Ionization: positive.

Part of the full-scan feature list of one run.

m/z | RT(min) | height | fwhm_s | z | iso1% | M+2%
671.046 | 3.21 | 5.4e3 | 2 | - | - | -
188.070 | 3.21 | 4.9e3 | 5 | - | - | -
503.788 | 3.21 | 1.3e4 | 2 | - | - | -
503.538 | 3.21 | 1.2e4 | 2 | 2 | 69 | -
430.243 | 3.21 | 1.1e4 | 2 | - | - | -
671.372 | 3.21 | 5.5e3 | 2 | 3 | 69 | -
126.993 | 3.21 | 4.9e3 | 4 | - | - | -
548.790 | 3.22 | 8.1e3 | 3 | 2 | 68 | -
619.343 | 3.22 | 4.1e3 | 2 | - | - | -
689.898 | 3.23 | 1.8e4 | 2 | 2 | 73 | -
576.321 | 3.23 | 1.7e4 | 2 | - | - | -
576.075 | 3.23 | 1.1e4 | 3 | 2 | 76 | -
560.970 | 3.23 | 7.1e3 | 2 | 3 | 106 | -
441.838 | 3.23 | 5.9e3 | 2 | - | - | -
709.874 | 3.23 | 5.2e3 | 2 | 2 | 72 | -
472.917 | 3.23 | 4.2e3 | 2 | 3 | 87 | -
620.659 | 3.24 | 1.8e4 | 2 | 3 | 96 | -
791.422 | 3.24 | 1.1e4 | 2 | 2 | 50 | -
633.540 | 3.24 | 9.3e3 | 2 | - | - | -
791.172 | 3.24 | 7.1e3 | 2 | 2 | 139 | -
633.139 | 3.24 | 6.3e3 | 2 | - | - | -
475.485 | 3.24 | 5.9e3 | 2 | - | - | -
475.234 | 3.24 | 5.2e3 | 2 | - | - | -
643.274 | 3.24 | 4.7e3 | 1 | 2 | 85 | -
930.479 | 3.24 | 4.3e3 | 2 | 2 | 90 | -
442.181 | 3.24 | 4.1e3 | 1 | - | - | -
671.846 | 3.25 | 1.1e4 | 2 | 2 | 73 | -
645.594 | 3.25 | 9.6e3 | 2 | 2 | 53 | -
645.341 | 3.25 | 7.4e3 | 3 | 2 | 115 | -
610.602 | 3.25 | 7.3e3 | 2 | - | - | -
860.118 | 3.25 | 4.0e3 | 2 | 3 | 141 | -
580.312 | 3.25 | 7.1e3 | 2 | 2 | 58 | -
563.804 | 3.25 | 6.8e3 | 2 | 2 | 88 | -
610.851 | 3.25 | 5.3e3 | 3 | - | - | -
633.335 | 3.26 | 2.8e4 | 3 | 2 | 59 | -
641.322 | 3.26 | 2.8e4 | 2 | 2 | 57 | -
422.558 | 3.26 | 6.8e3 | 2 | 3 | 57 | -
440.532 | 3.26 | 6.7e3 | 2 | 3 | 67 | -
652.314 | 3.26 | 6.5e3 | 2 | 2 | 70 | -
259.203 | 3.26 | 2.6e4 | 1 | 1 | 13 | -
733.068 | 3.26 | 5.9e3 | 3 | 3 | 107 | -
644.322 | 3.26 | 4.1e3 | 2 | - | - | -
718.024 | 3.27 | 2.1e4 | 2 | 3 | 111 | -
203.063 | 3.27 | 1.2e4 | 4 | 1 | 16 | -
719.039 | 3.27 | 7.1e3 | 3 | - | - | -
548.513 | 3.27 | 6.2e3 | 2 | - | - | -
730.677 | 3.27 | 5.8e3 | 2 | 3 | 100 | -
548.262 | 3.27 | 5.7e3 | 2 | 2 | 84 | -
666.344 | 3.27 | 1.1e4 | 2 | 2 | 85 | -
567.294 | 3.27 | 9.1e3 | 2 | 2 | 50 | -
255.944 | 3.28 | 1.5e4 | 54 | - | - | -
553.781 | 3.28 | 6.4e3 | 3 | 2 | 34 | -
591.529 | 3.28 | 4.1e3 | 2 | - | - | -
553.531 | 3.28 | 5.8e3 | 2 | 2 | 79 | -
440.857 | 3.29 | 4.0e3 | 2 | - | - | -
677.327 | 3.30 | 1.4e4 | 2 | 2 | 64 | -
464.538 | 3.30 | 5.1e3 | 2 | 3 | 81 | -
678.337 | 3.30 | 4.1e3 | 3 | - | - | -
299.110 | 3.30 | 2.2e4 | 2 | 1 | 13 | -
315.076 | 3.30 | 4.3e3 | 2 | - | - | -
741.704 | 3.31 | 1.5e4 | 2 | 3 | 114 | -
736.386 | 3.31 | 8.3e3 | 2 | 1 | 29 | -
566.275 | 3.31 | 6.2e3 | 3 | - | - | -
736.873 | 3.31 | 6.1e3 | 2 | - | - | -
566.021 | 3.31 | 4.9e3 | 2 | 2 | 81 | -
586.236 | 3.31 | 4.1e3 | 2 | 2 | 69 | -
406.652 | 3.31 | 6.2e3 | 2 | 2 | 43 | -
557.313 | 3.31 | 5.6e3 | 3 | 2 | 42 | -
563.160 | 3.32 | 8.4e3 | 2 | 2 | 61 | -
483.642 | 3.32 | 7.0e3 | 3 | - | - | -
752.393 | 3.32 | 6.1e3 | 2 | 2 | 57 | -
160.042 | 3.32 | 5.5e3 | 2 | - | - | -
185.114 | 3.33 | 1.7e4 | 3 | - | - | -
743.399 | 3.33 | 1.0e4 | 3 | 3 | 126 | -
591.646 | 3.33 | 1.0e4 | 2 | 3 | 96 | -
705.230 | 3.33 | 8.6e3 | 2 | - | - | -
952.524 | 3.33 | 7.8e3 | 4 | - | - | -
659.832 | 3.33 | 6.9e3 | 3 | - | - | -
952.854 | 3.33 | 6.2e3 | 4 | - | - | -
236.999 | 3.33 | 6.2e3 | 10 | - | - | -
620.342 | 3.33 | 4.4e3 | 2 | 3 | 84 | -
779.613 | 3.33 | 1.9e4 | 3 | - | - | -
857.575 | 3.33 | 1.3e4 | 5 | - | - | -
743.393 | 3.33 | 1.0e4 | 3 | 3 | 127 | -
952.743 | 3.33 | 7.3e3 | 4 | - | - | -
361.137 | 3.33 | 7.2e3 | 2 | - | - | -
845.969 | 3.33 | 6.6e3 | 3 | - | - | -
779.976 | 3.33 | 6.1e3 | 2 | - | - | -
472.279 | 3.33 | 4.4e3 | 2 | 2 | 46 | -
689.360 | 3.33 | 4.2e3 | 2 | - | - | -
769.154 | 3.34 | 1.1e4 | 3 | - | - | -
857.677 | 3.34 | 9.5e3 | 5 | - | - | -
857.777 | 3.34 | 7.2e3 | 5 | - | - | -
689.015 | 3.34 | 4.7e3 | 2 | - | - | -
603.287 | 3.34 | 5.4e3 | 2 | 3 | 82 | -
240.150 | 3.35 | 2.4e4 | 3 | 1 | 18 | -
177.949 | 3.35 | 5.5e3 | 3 | - | - | -
678.850 | 3.35 | 1.7e4 | 2 | 2 | 89 | -
370.507 | 3.35 | 1.3e4 | 2 | 3 | 62 | -
560.791 | 3.35 | 5.1e3 | 2 | - | - | -
465.553 | 3.35 | 5.0e3 | 2 | - | - | -
560.542 | 3.35 | 4.5e3 | 2 | - | - | -
490.277 | 3.36 | 3.1e4 | 2 | 2 | 48 | -
555.252 | 3.36 | 7.5e3 | 2 | - | - | -
339.837 | 3.36 | 6.5e3 | 2 | 3 | 46 | -
509.251 | 3.36 | 5.6e3 | 2 | 2 | 54 | -
779.888 | 3.36 | 5.2e3 | 3 | - | - | -
650.824 | 3.36 | 4.6e3 | 3 | - | - | -
651.065 | 3.36 | 4.0e3 | 2 | - | - | -
594.550 | 3.36 | 5.1e3 | 2 | 2 | 40 | -
675.335 | 3.36 | 4.0e3 | 2 | - | - | -
927.431 | 3.37 | 6.2e3 | 2 | 2 | 82 | -
594.544 | 3.37 | 5.4e3 | 2 | - | - | -
639.359 | 3.37 | 5.2e3 | 2 | - | - | -
594.298 | 3.37 | 4.7e3 | 3 | 2 | 107 | -
474.863 | 3.37 | 7.4e3 | 2 | 3 | 71 | -
693.317 | 3.37 | 4.6e3 | 2 | 2 | 45 | -
711.792 | 3.37 | 4.3e3 | 2 | 2 | 79 | -
257.135 | 3.38 | 6.0e3 | 3 | - | - | -
341.128 | 3.38 | 4.4e3 | 3 | - | - | -
697.337 | 3.38 | 5.1e3 | 2 | 3 | 93 | -
165.047 | 3.39 | 7.6e3 | 34 | - | - | -
199.188 | 3.39 | 4.9e3 | 141 | - | - | -
268.087 | 3.41 | 4.4e3 | 2 | - | - | -
830.557 | 3.41 | 4.1e3 | 2 | - | - | -
545.285 | 3.42 | 4.3e3 | 2 | 3 | 68 | -
388.191 | 3.42 | 1.4e4 | 2 | 2 | 46 | -
654.343 | 3.42 | 6.1e3 | 2 | - | - | -
542.714 | 3.42 | 5.8e3 | 3 | 2 | 59 | -
202.013 | 3.42 | 5.6e3 | 121 | - | - | -
654.543 | 3.42 | 4.9e3 | 3 | - | - | -
203.063 | 3.43 | 1.9e4 | 3 | 1 | 13 | -
654.140 | 3.43 | 6.1e3 | 2 | - | - | -
290.945 | 3.43 | 5.7e3 | 14 | - | - | -
637.866 | 3.44 | 1.6e4 | 2 | 2 | 79 | -
531.376 | 3.45 | 8.9e3 | 3 | 1 | 35 | -
526.773 | 3.46 | 5.1e3 | 2 | - | - | -
526.522 | 3.46 | 4.1e3 | 2 | - | - | -
581.304 | 3.46 | 4.5e3 | 2 | 3 | 58 | -
573.279 | 3.47 | 7.6e3 | 2 | 2 | 68 | -
395.173 | 3.47 | 6.5e3 | 2 | - | - | -
600.308 | 3.47 | 4.1e3 | 3 | - | - | -
304.247 | 3.48 | 1.1e4 | 2 | 1 | 19 | -
592.246 | 3.48 | 5.5e3 | 2 | - | - | -
229.139 | 3.48 | 5.5e3 | 6 | - | - | -
218.151 | 3.50 | 6.6e3 | 3 | - | - | -
218.974 | 3.50 | 4.9e3 | 25 | - | - | -
331.208 | 3.50 | 1.0e4 | 4 | 1 | 17 | -
184.002 | 3.51 | 1.6e4 | 244 | - | - | -
98.984 | 3.51 | 4.2e3 | 3 | - | - | -
362.887 | 3.52 | 2.9e4 | 2 | - | - | -
316.053 | 3.52 | 2.1e4 | 2 | - | - | -
88.950 | 3.52 | 1.9e4 | 1 | - | - | -
188.917 | 3.52 | 1.3e4 | 2 | - | - | -
318.875 | 3.52 | 1.2e4 | 3 | - | - | -
77.037 | 3.52 | 5.9e3 | 1 | - | - | -
100.110 | 3.52 | 5.1e3 | 1 | - | - | -
216.949 | 3.52 | 4.2e3 | 180 | - | - | -
255.945 | 3.52 | 1.6e4 | 8 | - | - | -
257.975 | 3.52 | 5.3e3 | 45 | - | - | -
167.549 | 3.52 | 5.1e3 | 129 | - | - | -
193.129 | 3.54 | 7.5e3 | 2 | - | - | -
712.048 | 3.54 | 4.0e3 | 2 | 3 | 120 | -
551.786 | 3.55 | 5.6e3 | 2 | - | - | -
919.496 | 3.55 | 4.3e3 | 2 | 3 | 94 | -
689.878 | 3.56 | 1.6e4 | 2 | 2 | 51 | -
689.629 | 3.56 | 1.1e4 | 2 | 2 | 120 | -
140.142 | 3.56 | 6.8e3 | 2 | - | - | -
675.623 | 3.56 | 4.4e3 | 3 | - | - | -
699.363 | 3.56 | 4.0e3 | 2 | - | - | -
740.399 | 3.56 | 9.5e3 | 5 | 2 | 51 | -
740.142 | 3.56 | 6.2e3 | 2 | 2 | 120 | -
176.556 | 3.56 | 4.3e3 | 11 | - | - | -
779.400 | 3.57 | 9.2e3 | 2 | 3 | 117 | -
877.953 | 3.57 | 8.5e3 | 2 | 2 | 97 | -
740.899 | 3.57 | 4.7e3 | 4 | - | - | -
701.364 | 3.57 | 6.2e3 | 2 | 3 | 112 | -
236.999 | 3.57 | 6.0e3 | 3 | - | - | -
255.942 | 3.58 | 1.4e4 | 7 | - | - | -
715.059 | 3.58 | 1.2e4 | 3 | 3 | 139 | -
599.978 | 3.58 | 7.2e3 | 2 | 3 | 111 | -
282.903 | 3.59 | 4.0e3 | 4 | - | - | -
237.002 | 3.60 | 6.5e3 | 2 | - | - | -
695.884 | 3.60 | 5.6e3 | 2 | 2 | 78 | -
809.396 | 3.61 | 5.7e3 | 3 | 3 | 110 | -
607.554 | 3.61 | 1.1e4 | 3 | - | - | -
607.300 | 3.61 | 8.2e3 | 3 | 2 | 98 | -
255.945 | 3.62 | 1.4e4 | 4 | - | - | -
217.104 | 3.62 | 6.0e3 | 3 | - | - | -
295.049 | 3.62 | 5.1e3 | 3 | - | - | -
149.058 | 3.62 | 1.9e4 | 2 | - | - | -
199.129 | 3.62 | 7.1e3 | 1 | - | - | -
869.414 | 3.62 | 5.3e3 | 3 | - | - | -
656.064 | 3.63 | 2.2e4 | 3 | 2 | 56 | -
656.316 | 3.63 | 2.0e4 | 2 | 1 | 10 | -
525.048 | 3.63 | 1.8e4 | 3 | - | - | -
525.253 | 3.63 | 1.6e4 | 2 | - | - | -
524.850 | 3.63 | 1.4e4 | 2 | 1 | 21 | -
874.074 | 3.63 | 7.0e3 | 2 | 3 | 157 | -
312.151 | 3.63 | 5.4e3 | 2 | - | - | -
652.066 | 3.63 | 5.4e3 | 2 | 2 | 69 | -
371.265 | 3.63 | 4.9e3 | 15 | - | - | -
868.752 | 3.63 | 4.7e3 | 2 | 3 | 144 | -
655.813 | 3.63 | 1.5e4 | 2 | 1 | 36 | -
703.571 | 3.63 | 5.7e3 | 20 | 1 | 44 | -
665.552 | 3.63 | 4.7e3 | 3 | 2 | 54 | -
652.317 | 3.63 | 4.3e3 | 3 | - | - | -
745.887 | 3.64 | 1.9e4 | 2 | 2 | 45 | -
746.136 | 3.64 | 1.6e4 | 2 | - | - | -
596.914 | 3.64 | 1.5e4 | 3 | - | - | -
597.110 | 3.64 | 1.5e4 | 2 | - | - | -
981.190 | 3.64 | 1.2e4 | 2 | 3 | 170 | -
745.638 | 3.64 | 1.0e4 | 2 | 1 | 49 | -
786.425 | 3.64 | 9.5e3 | 2 | 3 | 125 | -
746.385 | 3.64 | 9.0e3 | 2 | - | - | -
597.311 | 3.64 | 7.4e3 | 3 | - | - | -
741.896 | 3.64 | 6.8e3 | 2 | 2 | 64 | -
742.148 | 3.64 | 6.4e3 | 2 | - | - | -
596.713 | 3.64 | 9.0e3 | 3 | - | - | -
755.367 | 3.64 | 4.3e3 | 2 | - | - | -
234.206 | 3.65 | 4.9e3 | 2 | - | - | -
331.205 | 3.65 | 7.3e3 | 2 | 1 | 19 | -
753.734 | 3.65 | 4.3e3 | 2 | - | - | -
282.907 | 3.66 | 4.2e3 | 3 | - | - | -
290.945 | 3.67 | 5.5e3 | 44 | - | - | -
218.974 | 3.67 | 4.6e3 | 7 | - | - | -
790.764 | 3.67 | 4.3e3 | 3 | 3 | 133 | -
917.096 | 3.68 | 4.3e3 | 2 | - | - | -
884.878 | 3.68 | 3.2e4 | 2 | - | - | -
884.479 | 3.68 | 3.1e4 | 2 | 1 | 20 | -
737.237 | 3.68 | 2.8e4 | 2 | 3 | 118 | -
737.738 | 3.68 | 2.3e4 | 2 | - | - | -
885.080 | 3.68 | 2.0e4 | 2 | - | - | -
737.067 | 3.68 | 1.4e4 | 2 | 1 | 44 | -
885.278 | 3.68 | 1.2e4 | 3 | - | - | -
743.729 | 3.68 | 9.4e3 | 3 | - | - | -
892.267 | 3.68 | 7.5e3 | 2 | - | - | -
743.564 | 3.68 | 7.3e3 | 3 | 3 | 106 | -
892.467 | 3.68 | 6.4e3 | 3 | - | - | -
892.067 | 3.68 | 6.1e3 | 2 | - | - | -
147.035 | 3.68 | 5.7e3 | 81 | - | - | -
744.062 | 3.68 | 5.6e3 | 2 | - | - | -
892.667 | 3.68 | 4.7e3 | 2 | - | - | -
637.627 | 3.68 | 4.3e3 | 3 | - | - | -
737.569 | 3.69 | 3.0e4 | 2 | - | - | -
764.407 | 3.69 | 4.5e3 | 3 | 2 | 78 | -
884.278 | 3.69 | 1.1e4 | 3 | - | - | -
272.933 | 3.70 | 1.0e4 | 25 | - | - | -
256.954 | 3.71 | 4.0e3 | 29 | - | - | -
255.942 | 3.71 | 1.4e4 | 10 | - | - | -
857.458 | 3.72 | 1.8e4 | 3 | 3 | 162 | -
857.468 | 3.72 | 2.0e4 | 3 | 3 | 150 | -
653.089 | 3.72 | 9.0e3 | 2 | 2 | 41 | -
643.599 | 3.72 | 7.0e3 | 2 | 2 | 41 | -
643.355 | 3.72 | 5.2e3 | 2 | - | - | -
815.239 | 3.72 | 4.1e3 | 2 | - | - | -
814.645 | 3.73 | 6.5e3 | 3 | - | - | -
652.839 | 3.73 | 6.1e3 | 2 | 2 | 85 | -
815.038 | 3.73 | 5.4e3 | 2 | - | - | -
643.847 | 3.73 | 4.9e3 | 2 | - | - | -
699.223 | 3.73 | 1.1e4 | 2 | - | - | -
160.041 | 3.73 | 5.1e3 | 2 | - | - | -
540.187 | 3.73 | 5.0e3 | 2 | - | - | -
218.148 | 3.74 | 6.6e3 | 5 | - | - | -
123.040 | 3.75 | 1.5e4 | 263 | - | - | -
458.324 | 3.75 | 6.7e3 | 2 | 1 | 32 | -
236.999 | 3.75 | 6.1e3 | 5 | - | - | -
366.128 | 3.75 | 5.2e3 | 2 | - | - | -
740.033 | 3.76 | 6.8e3 | 2 | 3 | 114 | -
837.056 | 3.76 | 4.3e3 | 2 | - | - | -
342.137 | 3.76 | 4.1e3 | 2 | - | - | -
837.452 | 3.76 | 1.0e4 | 2 | - | - | -
837.251 | 3.77 | 7.9e3 | 2 | - | - | -
914.298 | 3.77 | 1.7e4 | 2 | - | - | -
761.749 | 3.77 | 1.5e4 | 2 | 3 | 119 | -
913.895 | 3.77 | 1.3e4 | 3 | 1 | 22 | -
914.502 | 3.77 | 1.1e4 | 3 | - | - | -
761.580 | 3.77 | 1.1e4 | 3 | 3 | 153 | -
853.660 | 3.77 | 5.7e3 | 3 | - | - | -
768.404 | 3.77 | 5.1e3 | 3 | - | - | -
853.258 | 3.77 | 5.0e3 | 2 | - | - | -
773.164 | 3.77 | 4.5e3 | 3 | 2 | 58 | -
914.093 | 3.78 | 2.0e4 | 3 | - | - | -
914.691 | 3.78 | 6.3e3 | 2 | - | - | -
646.822 | 3.78 | 5.4e3 | 2 | 2 | 52 | -
913.691 | 3.78 | 4.7e3 | 2 | - | - | -
862.755 | 3.78 | 4.2e3 | 3 | - | - | -
861.751 | 3.78 | 5.8e3 | 3 | 3 | 144 | -
929.161 | 3.79 | 4.4e3 | 2 | 3 | 181 | -
385.145 | 3.79 | 1.3e4 | 2 | - | - | -
819.055 | 3.80 | 7.6e3 | 3 | 3 | 74 | -
784.581 | 3.80 | 5.9e3 | 11 | - | - | -
255.945 | 3.80 | 1.4e4 | 6 | - | - | -
239.966 | 3.80 | 1.0e4 | 69 | - | - | -
732.551 | 3.80 | 7.5e3 | 21 | 1 | 44 | -
818.731 | 3.80 | 5.6e3 | 2 | 1 | 55 | -
204.174 | 3.82 | 6.0e3 | 2 | - | - | -
440.263 | 3.82 | 4.1e3 | 10 | 1 | 34 | -
871.972 | 3.83 | 1.1e4 | 3 | 2 | 69 | -
872.229 | 3.83 | 1.1e4 | 2 | - | - | -
844.053 | 3.83 | 4.8e3 | 2 | - | - | -
844.257 | 3.83 | 4.6e3 | 2 | - | - | -
872.727 | 3.83 | 4.3e3 | 2 | - | - | -
887.484 | 3.83 | 5.7e3 | 3 | - | - | -
760.587 | 3.84 | 1.0e4 | 4 | - | - | -
886.471 | 3.84 | 9.8e3 | 2 | 3 | 146 | -
674.844 | 3.84 | 6.6e3 | 2 | 2 | 57 | -
674.596 | 3.84 | 5.0e3 | 2 | 2 | 120 | -
807.844 | 3.84 | 4.8e3 | 2 | - | - | -
899.458 | 3.84 | 4.5e3 | 2 | - | - | -
665.353 | 3.84 | 4.2e3 | 2 | - | - | -
893.000 | 3.84 | 4.1e3 | 4 | - | - | -
807.446 | 3.84 | 5.5e3 | 2 | - | - | -
315.177 | 3.84 | 4.7e3 | 3 | - | - | -
892.986 | 3.84 | 4.0e3 | 3 | 2 | 91 | -
785.044 | 3.85 | 9.3e3 | 3 | 3 | 126 | -
126.992 | 3.85 | 6.1e3 | 28 | - | - | -
759.570 | 3.85 | 7.2e3 | 23 | - | - | -
236.999 | 3.86 | 6.8e3 | 23 | - | - | -
622.740 | 3.86 | 6.1e3 | 2 | - | - | -
622.944 | 3.86 | 6.0e3 | 3 | - | - | -
361.197 | 3.86 | 4.8e3 | 2 | - | - | -
778.418 | 3.86 | 8.5e3 | 3 | - | - | -
778.179 | 3.86 | 5.7e3 | 2 | - | - | -
778.427 | 3.87 | 6.4e3 | 3 | - | - | -
648.852 | 3.87 | 5.6e3 | 2 | - | - | -
784.580 | 3.87 | 6.1e3 | 15 | - | - | -
754.525 | 3.87 | 4.3e3 | 2 | - | - | -
398.763 | 3.88 | 6.5e3 | 23 | 2 | 48 | -
780.549 | 3.88 | 4.2e3 | 8 | 1 | 50 | -
478.330 | 3.88 | 4.1e3 | 27 | - | - | -
282.907 | 3.88 | 4.1e3 | 4 | - | - | -
758.567 | 3.89 | 1.6e4 | 23 | - | - | -
255.942 | 3.89 | 1.4e4 | 6 | - | - | -
852.789 | 3.89 | 1.0e4 | 2 | 3 | 150 | -
649.329 | 3.89 | 4.7e3 | 2 | 2 | 118 | -
649.584 | 3.90 | 7.0e3 | 2 | - | - | -
786.426 | 3.90 | 7.6e3 | 3 | - | - | -
943.507 | 3.90 | 6.2e3 | 3 | - | - | -
943.702 | 3.90 | 5.9e3 | 3 | - | - | -
943.303 | 3.90 | 4.4e3 | 2 | - | - | -
943.905 | 3.90 | 4.1e3 | 2 | - | - | -
786.256 | 3.91 | 5.6e3 | 3 | 3 | 184 | -
782.563 | 3.91 | 5.2e3 | 18 | 1 | 45 | -
786.755 | 3.91 | 4.5e3 | 3 | - | - | -
760.581 | 3.93 | 1.2e4 | 28 | - | - | -
126.990 | 3.93 | 5.8e3 | 8 | - | - | -
816.026 | 3.93 | 5.6e3 | 2 | - | - | -
480.338 | 3.93 | 5.0e3 | 2 | - | - | -
679.521 | 3.93 | 4.1e3 | 2 | - | - | -
679.862 | 3.94 | 1.1e4 | 3 | 3 | 63 | -
679.692 | 3.94 | 7.8e3 | 2 | 2 | 87 | -
815.626 | 3.94 | 7.4e3 | 3 | - | - | -
815.825 | 3.94 | 6.8e3 | 3 | - | - | -
815.427 | 3.94 | 6.0e3 | 2 | - | - | -
218.151 | 3.94 | 6.8e3 | 8 | - | - | -
176.553 | 3.95 | 4.4e3 | 82 | - | - | -
218.148 | 3.96 | 6.3e3 | 3 | - | - | -
288.214 | 3.96 | 4.2e3 | 2 | - | - | -
399.770 | 3.96 | 4.7e3 | 26 | - | - | -
761.585 | 3.97 | 5.6e3 | 10 | - | - | -
255.945 | 3.98 | 1.3e4 | 2 | - | - | -
218.974 | 3.99 | 4.4e3 | 4 | - | - | -
726.983 | 4.00 | 7.5e3 | 3 | - | - | -
727.186 | 4.00 | 5.0e3 | 3 | - | - | -
272.933 | 4.01 | 1.0e4 | 11 | - | - | -
241.977 | 4.01 | 2.5e4 | 4 | - | - | -
316.053 | 4.01 | 2.0e4 | 1 | - | - | -
188.918 | 4.01 | 1.4e4 | 1 | - | - | -
318.877 | 4.01 | 1.4e4 | 2 | - | - | -
100.110 | 4.01 | 5.7e3 | 2 | - | - | -
729.064 | 4.01 | 5.5e3 | 1 | - | - | -
255.945 | 4.04 | 1.4e4 | 3 | - | - | -
257.975 | 4.05 | 4.7e3 | 20 | - | - | -
218.148 | 4.05 | 5.9e3 | 2 | - | - | -
846.950 | 4.07 | 5.2e3 | 2 | 2 | 68 | -
846.783 | 4.07 | 5.0e3 | 3 | 3 | 109 | -
167.549 | 4.08 | 4.3e3 | 4 | - | - | -
129.978 | 4.08 | 4.9e3 | 234 | - | - | -
218.151 | 4.09 | 6.5e3 | 8 | - | - | -
177.952 | 4.10 | 5.8e3 | 5 | - | - | -
296.116 | 4.13 | 1.1e4 | 3 | 1 | 24 | -
299.109 | 4.13 | 1.0e4 | 3 | - | - | -
218.148 | 4.16 | 6.1e3 | 5 | - | - | -
375.234 | 4.17 | 7.1e3 | 3 | - | - | -
758.567 | 4.17 | 5.3e3 | 4 | - | - | -
255.945 | 4.19 | 1.3e4 | 6 | - | - | -
213.144 | 4.20 | 6.3e3 | 3 | - | - | -
298.039 | 4.20 | 4.3e3 | 8 | - | - | -
357.136 | 4.21 | 5.4e3 | 4 | - | - | -
471.181 | 4.21 | 1.4e4 | 3 | 1 | 21 | -
255.942 | 4.22 | 1.2e4 | 6 | - | - | -
261.110 | 4.22 | 9.1e3 | 3 | - | - | -
226.178 | 4.23 | 5.8e3 | 3 | - | - | -
266.170 | 4.23 | 4.9e3 | 2 | - | - | -
218.151 | 4.24 | 6.6e3 | 4 | - | - | -
307.183 | 4.24 | 4.3e3 | 3 | - | - | -
239.966 | 4.26 | 9.2e3 | 7 | - | - | -
356.075 | 4.26 | 4.3e3 | 2 | - | - | -
479.141 | 4.28 | 3.1e4 | 3 | - | - | -
